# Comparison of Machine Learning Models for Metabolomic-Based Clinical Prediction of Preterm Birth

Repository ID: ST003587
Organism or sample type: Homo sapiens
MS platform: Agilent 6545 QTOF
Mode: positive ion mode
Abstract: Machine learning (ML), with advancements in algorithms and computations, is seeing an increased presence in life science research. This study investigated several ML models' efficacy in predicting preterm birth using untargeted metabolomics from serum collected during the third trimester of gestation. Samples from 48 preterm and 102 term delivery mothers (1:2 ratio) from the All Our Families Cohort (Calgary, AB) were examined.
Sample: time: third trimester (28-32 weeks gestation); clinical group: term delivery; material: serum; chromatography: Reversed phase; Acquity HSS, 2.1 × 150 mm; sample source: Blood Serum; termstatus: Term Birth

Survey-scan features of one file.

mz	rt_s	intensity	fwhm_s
454.291	590	2.0e3	4
553.871	590	1.6e3	12
347.161	590	1.1e3	4
249.182	590	1.0e3	16
279.194	591	4.5e3	4
115.963	591	7.2e2	20
437.192	591	2.1e3	5
471.287	591	9.1e2	10
132.003	591	8.2e2	19
307.187	591	7.7e2	3
392.772	591	6.1e2	11
391.163	591	2.0e3	3
202.590	591	1.3e3	4
347.181	591	1.2e3	5
762.554	591	8.6e2	11
157.083	591	7.0e2	18
396.252	591	6.1e2	7
456.946	591	6.0e2	15
531.858	592	2.4e3	11
311.197	592	1.4e3	3
263.197	592	7.8e2	5
695.936	592	6.8e2	13
295.165	592	7.0e2	4
379.207	592	1.5e3	3
673.422	593	1.4e3	13
508.337	593	9.0e2	4
670.944	593	6.8e2	10
523.847	593	5.9e2	13
515.312	594	9.4e2	4
240.099	594	6.0e2	5
501.332	594	1.1e3	13
586.306	594	7.6e2	4
603.296	594	7.5e2	5
271.187	595	1.9e3	4
297.145	595	1.0e3	5
381.223	595	9.5e2	5
580.290	595	8.6e2	4
68.993	595	6.0e2	18
651.409	596	2.2e3	13
456.611	596	8.5e2	13
509.845	596	2.7e3	13
84.960	596	9.7e2	18
652.412	597	6.1e2	14
317.207	597	7.5e2	9
724.488	597	2.6e3	10
718.529	597	1.0e3	11
315.193	597	8.9e2	5
648.931	597	8.9e2	13
373.236	598	1.7e3	11
70.991	598	1.2e3	19
310.156	598	8.5e2	4
546.354	598	3.5e3	4
125.986	598	1.8e3	19
568.335	598	1.3e3	4
215.106	598	8.2e2	3
649.433	598	6.7e2	10
489.338	599	4.4e3	8
299.160	599	1.2e3	4
161.096	599	6.9e2	4
725.490	599	6.0e2	11
292.654	599	8.0e2	5
206.101	599	6.6e2	3
370.257	599	2.2e3	4
185.588	599	9.9e2	4
142.976	599	7.5e2	17
194.594	599	6.0e2	5
570.354	600	1.4e3	5
629.396	601	3.3e3	11
487.832	601	3.1e3	10
479.319	601	1.2e3	12
423.197	601	9.8e2	6
519.984	601	7.1e2	11
101.950	601	9.2e2	19
534.660	601	6.4e2	12
437.211	601	6.2e2	3
490.812	602	4.7e3	10
629.898	602	2.0e3	11
626.918	602	1.2e3	11
331.187	602	3.1e3	6
476.273	602	4.4e3	3
246.623	602	2.4e3	4
495.292	602	1.1e3	4
607.383	603	4.2e3	12
479.821	603	6.1e2	11
269.208	603	1.1e3	9
235.166	603	7.2e2	3
504.308	603	6.2e2	4
247.125	603	6.0e2	4
313.233	604	6.5e2	7
331.222	604	6.5e2	5
329.208	604	2.7e3	3
607.884	604	2.7e3	12
604.905	604	1.6e3	13
505.310	604	1.0e3	7
327.192	604	9.2e2	5
359.217	604	6.5e2	3
279.194	604	8.6e2	3
523.249	604	7.1e2	10
465.819	605	2.3e3	15
140.067	605	1.9e3	2
343.223	605	6.1e2	6
457.306	605	1.0e3	14
618.244	605	6.8e2	9
603.297	605	2.3e3	8
674.502	605	1.0e3	11
597.279	605	9.0e2	9
277.630	605	6.1e2	7
295.642	605	1.1e3	7
280.170	605	6.1e2	7
957.630	606	8.1e2	12
269.643	606	7.8e2	7
596.391	606	6.6e2	11
524.298	606	2.9e3	5
595.255	606	7.6e2	8
526.301	606	1.6e3	5
534.292	606	1.2e3	6
522.795	606	1.2e3	5
771.963	606	9.9e2	3
808.474	606	8.1e2	6
297.146	607	3.5e3	7
762.977	607	3.5e3	3
298.144	607	1.8e3	7
313.670	607	6.0e2	9
913.604	607	1.9e3	7
296.145	607	1.0e3	8
799.979	607	8.7e2	5
796.971	607	7.7e2	5
580.290	607	2.0e3	7
525.297	607	1.5e3	5
962.592	607	1.2e3	5
598.267	607	6.1e2	7
276.633	608	1.2e3	8
214.216	608	7.2e2	6
787.984	608	7.5e2	4
540.318	608	2.1e3	5
790.993	608	1.4e3	4
445.311	609	1.2e3	7
574.378	609	7.6e2	12
292.654	609	2.8e3	6
480.306	609	5.9e2	4
583.393	609	1.2e3	14
267.171	610	4.0e3	4
724.457	610	7.0e2	12
309.181	610	3.9e3	5
869.578	610	2.4e3	10
98.984	610	1.9e3	4
582.892	611	2.0e3	13
312.228	611	1.2e3	4
870.581	611	9.3e2	12
490.634	611	9.2e2	11
435.293	611	8.5e2	11
140.068	612	2.0e3	5
630.476	612	7.9e2	11
585.872	612	2.9e3	13
476.293	612	8.7e2	13
365.192	613	1.7e3	4
341.207	613	6.1e2	7
447.286	613	1.3e3	12
561.882	613	6.0e2	13
544.336	614	4.7e3	5
702.443	614	1.1e3	14
552.364	614	1.2e3	11
377.191	614	6.9e2	5
560.879	614	2.4e3	12
443.806	614	2.4e3	11
280.654	614	2.1e3	5
319.223	614	2.0e3	5
321.241	614	1.5e3	6
366.299	615	3.5e3	4
702.944	615	8.3e2	12
475.958	615	1.1e3	11
84.960	615	8.7e2	64
561.381	616	1.4e3	12
474.306	616	6.4e2	13
680.430	617	1.9e3	12
461.283	617	1.2e3	11
243.135	617	6.5e2	6
204.138	618	2.2e3	4
680.931	618	1.2e3	14
677.952	618	7.4e2	12
413.279	618	6.7e2	12
825.552	618	3.2e3	10
422.294	618	1.0e3	11
203.599	618	6.3e2	4
538.866	619	3.1e3	12
125.986	619	1.6e3	68
461.618	619	8.1e2	11
820.596	619	6.0e2	11
372.273	619	1.5e3	4
530.353	619	1.1e3	11
293.207	619	8.9e2	7
539.332	619	7.2e2	11
678.453	619	6.4e2	14
826.555	620	1.2e3	11
421.793	620	1.7e3	11
530.855	620	6.7e2	10
541.845	620	4.7e3	12
658.417	620	2.8e3	11
502.288	620	1.9e3	4
259.631	620	1.1e3	4
665.442	620	1.0e3	4
329.208	620	1.0e3	17
586.450	621	7.6e2	8
387.212	621	6.9e2	9
446.608	621	7.4e2	7
656.440	621	7.1e2	15
235.169	622	4.4e3	4
621.416	622	1.6e3	4
539.367	622	1.6e3	12
178.088	622	9.6e2	3
658.918	622	1.8e3	12
520.334	622	1.4e3	15
460.277	622	1.0e3	4
438.296	622	4.1e3	4
655.939	622	1.1e3	11
354.262	622	7.5e2	4
524.657	622	7.2e2	14
331.187	623	2.6e3	4
577.391	623	2.5e3	3
194.593	623	2.1e3	3
236.171	623	7.4e2	4
238.626	623	6.7e2	5
399.174	623	6.2e2	4
333.165	623	6.0e2	3
249.184	623	1.3e3	4
572.435	623	6.4e2	4
294.139	624	6.2e2	4
533.364	624	3.9e3	4
285.152	624	2.7e3	4
569.299	624	1.3e3	4
528.408	624	9.8e2	4
524.991	624	6.6e2	16
513.340	625	1.9e3	3
365.134	625	7.7e2	3
575.315	625	1.0e3	3
285.203	625	9.7e2	4
263.197	625	8.4e2	18
633.926	625	1.3e3	13
484.382	625	1.2e3	5
513.243	625	8.4e2	4
781.527	626	4.7e3	10
104.106	626	2.2e3	5
508.337	626	1.3e3	14
636.905	626	2.1e3	14
402.759	626	1.5e3	13
629.312	626	1.1e3	4
288.640	626	6.6e2	6
612.322	626	1.1e3	5
247.226	626	8.1e2	5
776.570	626	7.6e2	11
550.315	626	7.0e2	6
606.306	627	8.8e2	7
636.404	627	3.2e3	13
516.853	627	2.9e3	13
289.640	627	2.6e3	6
140.068	627	1.8e3	6
623.297	627	8.0e2	7
502.325	627	1.3e3	4
440.356	627	1.1e3	4
336.310	627	1.1e3	3
290.638	627	1.1e3	5
396.330	627	7.7e2	4
308.278	627	7.4e2	4
291.252	627	7.2e2	4
451.228	627	6.7e2	4
533.148	628	9.8e2	4
352.304	628	6.6e2	5
259.648	628	6.5e2	7
480.343	628	3.4e3	5
331.223	628	3.3e3	7
317.207	628	9.6e2	5
354.298	628	6.3e2	7
402.258	628	3.4e3	14
482.359	629	4.3e3	6
634.428	629	1.1e3	12
508.843	629	6.9e2	15
637.407	629	9.9e2	14
545.377	629	1.0e3	2
509.981	629	9.1e2	15
260.656	629	8.2e2	7
324.242	629	6.2e2	5
971.646	630	7.1e2	9
258.111	630	6.0e2	4
575.332	630	1.6e3	4
497.242	630	1.1e3	4
441.283	630	7.6e2	3
315.135	630	2.2e3	4
503.257	630	1.1e3	3
203.106	630	1.1e3	3
199.093	630	1.1e3	4
418.740	630	6.8e2	3
161.096	631	2.1e3	4
249.124	631	1.8e3	4
277.179	631	1.0e3	4
614.893	631	2.9e3	12
510.315	631	7.4e2	14
371.218	631	7.2e2	5
669.417	631	6.8e2	4
497.819	632	4.7e3	13
611.913	632	1.7e3	12
731.464	632	6.9e2	15
494.840	633	2.9e3	13
614.391	633	4.5e3	12
625.392	633	1.2e3	4
495.843	633	6.4e2	12
547.380	634	2.3e3	8
380.244	634	1.1e3	11
495.306	634	1.1e3	11
581.367	634	1.4e3	4
389.228	634	6.3e2	5
345.202	635	1.8e3	4
486.326	635	1.1e3	12
731.965	635	6.3e2	11
495.640	635	9.7e2	10
738.503	636	1.6e3	10
537.337	636	1.6e3	4
732.544	636	7.6e2	10
69.994	636	2.9e3	105
480.631	636	1.0e3	14
140.951	636	6.9e2	62
593.380	637	1.3e3	13
472.827	637	2.9e3	13
365.134	638	4.5e3	7
493.311	638	2.2e3	3
590.401	638	1.4e3	13
581.385	638	7.4e2	7
449.286	638	1.9e3	4
317.208	638	1.9e3	4
361.234	638	2.5e3	4
405.259	638	2.2e3	3
399.197	638	1.7e3	4
367.185	638	6.0e2	4
373.233	639	9.5e2	5
335.182	639	1.6e3	4
473.328	639	1.4e3	13
709.451	639	1.0e3	13
927.620	639	1.0e3	11
589.900	639	2.0e3	13
236.164	639	1.7e3	4
124.964	639	7.3e2	93
399.249	640	1.8e3	3
101.950	640	1.3e3	32
277.179	640	4.6e3	4
178.580	640	2.7e3	3
464.312	640	2.4e3	7
262.143	640	1.8e3	3
199.093	640	1.5e3	4
709.952	640	7.5e2	11
444.306	640	6.1e2	4
142.976	641	7.8e2	48
571.367	642	1.3e3	13
465.955	642	8.6e2	14
687.438	642	1.5e3	13
283.223	642	1.4e3	6
693.474	643	4.3e3	10
688.518	643	5.9e2	12
684.960	643	7.4e2	12
559.372	644	8.1e2	12
544.004	644	5.9e2	14
371.275	645	9.4e2	14
503.353	645	6.8e2	8
442.300	645	6.6e2	12
567.887	645	2.5e3	13
327.249	645	1.1e3	13
451.315	645	1.1e3	12
373.233	646	1.2e3	4
331.187	646	1.1e3	4
450.814	646	2.1e3	12
883.594	647	1.3e3	12
567.348	648	1.4e3	5
367.186	648	1.0e3	6
465.244	648	7.2e2	6
281.171	648	1.4e3	5
335.124	648	1.4e3	4
663.449	648	7.0e2	12
529.329	649	6.9e2	12
508.374	649	1.6e3	7
70.991	649	1.1e3	102
537.360	650	7.7e2	12
451.280	650	6.6e2	10
546.375	650	1.5e3	12
662.947	650	1.0e3	13
665.425	650	2.3e3	13
548.853	651	3.8e3	12
545.874	651	2.6e3	14
295.166	651	1.3e3	4
529.663	651	6.3e2	10
409.197	652	2.1e3	4
431.278	652	4.2e3	12
91.504	652	2.5e3	135
643.913	652	2.0e3	15
428.800	653	1.2e3	13
514.653	653	6.8e2	11
379.186	653	4.7e3	3
649.448	653	2.5e3	10
640.934	653	1.3e3	13
314.304	654	1.8e3	2
643.412	654	2.8e3	13
641.435	654	8.8e2	12
567.348	655	1.8e3	2
